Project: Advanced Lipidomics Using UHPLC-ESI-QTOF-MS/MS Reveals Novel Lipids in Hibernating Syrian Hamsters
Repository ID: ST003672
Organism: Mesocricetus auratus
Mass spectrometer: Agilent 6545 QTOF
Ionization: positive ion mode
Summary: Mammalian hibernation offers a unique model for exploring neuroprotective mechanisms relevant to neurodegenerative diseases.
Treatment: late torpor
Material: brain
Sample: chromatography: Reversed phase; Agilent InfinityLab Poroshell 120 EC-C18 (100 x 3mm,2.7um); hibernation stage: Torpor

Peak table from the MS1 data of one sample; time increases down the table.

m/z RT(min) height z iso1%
446.259 17.94 5.7e2 - -
392.354 17.94 5.3e2 - -
168.149 17.94 5.2e2 - -
702.975 17.94 5.1e2 - -
715.009 17.94 4.9e2 - -
601.013 17.94 4.8e2 - -
238.987 17.94 4.6e2 - -
186.995 17.96 3.2e3 - -
531.002 17.96 2.9e3 - -
448.999 17.96 2.8e3 - -
572.991 17.96 2.5e3 - -
546.997 17.96 2.4e3 - -
284.993 17.96 2.3e3 - -
654.993 17.96 2.0e3 - -
323.007 17.96 1.9e3 - -
405.010 17.96 1.8e3 - -
670.988 17.96 1.7e3 - -
752.991 17.96 1.3e3 - -
588.985 17.96 1.3e3 - -
184.979 17.96 1.2e3 - -
575.028 17.96 1.0e3 - -
629.000 17.96 9.7e2 - -
365.105 17.96 9.0e2 - -
797.017 17.96 7.3e2 - -
699.018 17.96 7.1e2 - -
810.970 17.96 6.6e2 - -
794.976 17.96 6.4e2 - -
300.290 17.96 5.2e2 - -
892.974 17.96 5.0e2 - -
850.983 17.96 4.8e2 - -
433.005 17.97 2.7e3 - -
351.002 17.97 2.1e3 - -
515.008 17.97 1.8e3 - -
556.996 17.97 1.8e3 - -
392.990 17.97 1.6e3 - -
638.999 17.97 1.3e3 - -
736.996 17.97 1.2e3 - -
120.984 17.97 6.6e2 - -
559.034 17.97 6.5e2 - -
490.987 17.97 5.7e2 - -
816.894 17.97 4.9e2 - -
228.984 17.99 3.0e3 - -
242.976 17.99 1.5e3 - -
104.107 17.99 1.5e3 - -
352.975 17.99 1.3e3 - -
474.993 17.99 8.4e2 - -
270.972 17.99 8.1e2 - -
450.973 17.99 7.9e2 - -
636.948 17.99 6.9e2 - -
160.973 17.99 6.4e2 - -
364.995 17.99 6.3e2 - -
846.619 18.01 9.1e2 - -
569.434 18.01 6.9e2 - -
103.087 18.01 5.0e2 - -
103.956 18.02 2.3e3 - -
818.590 18.02 1.8e3 1 47
164.958 18.02 1.4e3 - -
105.954 18.02 1.0e3 - -
395.411 18.02 9.5e2 - -
330.901 18.02 8.3e2 - -
246.925 18.02 7.1e2 - -
412.903 18.02 6.6e2 - -
248.897 18.04 1.8e3 - -
206.910 18.04 1.7e3 - -
844.606 18.04 1.7e3 1 53
306.853 18.04 1.5e3 - -
166.957 18.04 1.3e3 - -
149.931 18.04 8.7e2 - -
158.165 18.04 6.8e2 - -
790.560 18.04 5.9e2 - -
288.913 18.04 5.8e2 - -
217.202 18.04 5.4e2 - -
151.119 18.04 5.0e2 - -
215.223 18.06 1.8e3 - -
203.223 18.06 1.2e3 - -
146.165 18.06 1.1e3 - -
147.931 18.06 9.8e2 - -
129.139 18.06 8.3e2 - -
290.885 18.06 7.6e2 - -
372.889 18.06 7.2e2 - -
106.086 18.06 6.7e2 - -
166.107 18.06 6.0e2 - -
414.876 18.06 5.1e2 - -
204.913 18.06 5.0e2 - -
160.181 18.06 4.7e2 - -
227.223 18.09 1.5e3 - -
356.254 18.12 5.5e2 - -
157.109 18.14 1.7e3 - -
274.913 18.21 6.0e2 - -
155.974 18.22 2.4e3 - -
114.948 18.22 7.5e2 - -
272.944 18.22 4.5e2 - -
155.003 18.24 6.1e2 - -
338.254 18.26 4.8e2 - -
512.403 18.31 4.9e2 - -
168.102 18.31 4.6e2 - -
163.039 18.32 4.9e2 - -
243.170 18.34 5.4e2 - -
270.972 18.36 4.7e2 - -
128.071 18.39 6.0e2 - -
226.181 18.42 5.5e2 - -
101.096 18.51 5.2e2 - -
237.131 18.52 5.4e2 - -
192.123 18.57 4.7e2 - -
311.184 18.59 5.2e2 - -
107.050 18.67 4.5e2 - -
151.118 18.74 4.7e2 - -
209.161 18.76 4.7e2 - -
228.984 18.77 5.0e2 - -
302.198 18.82 4.6e2 - -
